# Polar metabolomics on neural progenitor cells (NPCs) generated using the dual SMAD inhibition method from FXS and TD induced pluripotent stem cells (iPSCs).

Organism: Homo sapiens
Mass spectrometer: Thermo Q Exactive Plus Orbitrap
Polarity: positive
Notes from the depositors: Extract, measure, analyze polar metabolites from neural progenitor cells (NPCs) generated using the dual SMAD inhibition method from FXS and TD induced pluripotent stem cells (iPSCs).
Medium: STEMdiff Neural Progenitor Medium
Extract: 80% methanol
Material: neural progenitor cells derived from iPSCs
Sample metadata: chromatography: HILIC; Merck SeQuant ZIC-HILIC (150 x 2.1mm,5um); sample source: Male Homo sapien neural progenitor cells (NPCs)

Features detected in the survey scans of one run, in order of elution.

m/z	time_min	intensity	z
229.191	2.13	3.7e5	-
772.619	2.13	2.8e5	-
718.537	2.15	5.7e5	-
86.941	2.15	5.5e5	-
522.355	2.15	5.4e5	-
305.136	2.15	4.1e5	-
916.567	2.15	3.0e5	-
331.175	2.15	2.3e5	-
84.551	2.18	7.4e5	-
659.739	2.18	7.2e5	3
379.248	2.18	6.0e5	-
526.333	2.18	4.5e5	-
566.011	2.18	4.2e5	3
741.466	2.18	4.0e5	-
728.558	2.18	3.6e5	-
555.353	2.18	3.1e5	-
873.545	2.18	2.2e5	-
390.733	2.20	6.9e5	-
161.096	2.20	6.3e5	-
537.329	2.20	6.0e5	-
79.715	2.20	5.6e5	-
86.997	2.20	5.5e5	-
674.748	2.20	5.3e5	-
273.169	2.20	4.9e5	-
751.948	2.20	4.8e5	-
456.772	2.20	4.4e5	-
368.720	2.20	3.7e5	-
620.871	2.20	3.3e5	-
829.518	2.20	3.0e5	-
773.964	2.20	2.9e5	-
641.386	2.20	2.1e5	-
631.390	2.22	7.0e5	-
729.934	2.22	6.6e5	2
77.269	2.22	6.4e5	-
89.387	2.22	5.3e5	-
179.107	2.22	5.0e5	-
412.745	2.22	4.8e5	-
82.161	2.22	4.7e5	-
936.565	2.22	4.6e5	2
702.543	2.22	4.4e5	-
84.607	2.22	4.2e5	-
504.320	2.22	3.9e5	-
89.443	2.22	3.6e5	-
74.823	2.25	6.4e5	-
72.265	2.25	6.0e5	-
460.293	2.25	5.5e5	-
72.377	2.25	5.2e5	-
587.700	2.25	4.7e5	-
548.345	2.25	3.8e5	-
520.333	2.25	3.7e5	-
466.793	2.25	3.5e5	-
564.357	2.25	3.2e5	-
87.052	2.25	2.3e5	-
752.449	2.27	6.5e5	-
482.306	2.27	5.8e5	-
604.353	2.27	5.3e5	-
438.280	2.27	4.1e5	-
783.144	2.27	3.9e5	-
560.327	2.29	5.2e5	-
215.128	2.29	4.9e5	-
754.573	2.29	4.7e5	-
476.306	2.29	4.3e5	-
798.155	2.29	3.8e5	-
756.587	2.29	2.5e5	-
725.113	2.29	2.5e5	-
747.573	2.29	2.1e5	-
177.127	2.29	1.9e5	-
432.280	2.32	6.9e5	-
739.120	2.32	5.1e5	1
812.497	2.32	3.9e5	-
695.093	2.32	3.5e5	-
767.460	2.32	3.5e5	-
724.443	2.32	3.4e5	-
723.433	2.32	2.8e5	-
809.587	2.32	2.7e5	-
812.829	2.32	2.7e5	-
666.077	2.32	1.9e5	-
771.572	2.32	1.7e5	-
388.254	2.34	6.6e5	-
752.784	2.34	3.0e5	-
313.321	2.34	2.6e5	-
430.265	2.37	6.3e5	-
487.789	2.37	4.8e5	-
753.795	2.37	4.1e5	-
797.821	2.37	3.9e5	-
768.470	2.37	3.9e5	3
739.788	2.37	3.4e5	3
298.347	2.37	3.3e5	-
754.465	2.37	3.2e5	-
327.143	2.37	2.9e5	-
680.752	2.37	2.8e5	-
738.110	2.37	2.4e5	-
784.148	2.37	1.7e5	-
709.769	2.39	4.4e5	3
212.164	2.39	4.1e5	-
370.225	2.39	4.1e5	-
133.086	2.39	3.4e5	-
89.060	2.39	2.5e5	-
391.284	2.39	2.0e5	-
300.202	2.41	7.4e5	-
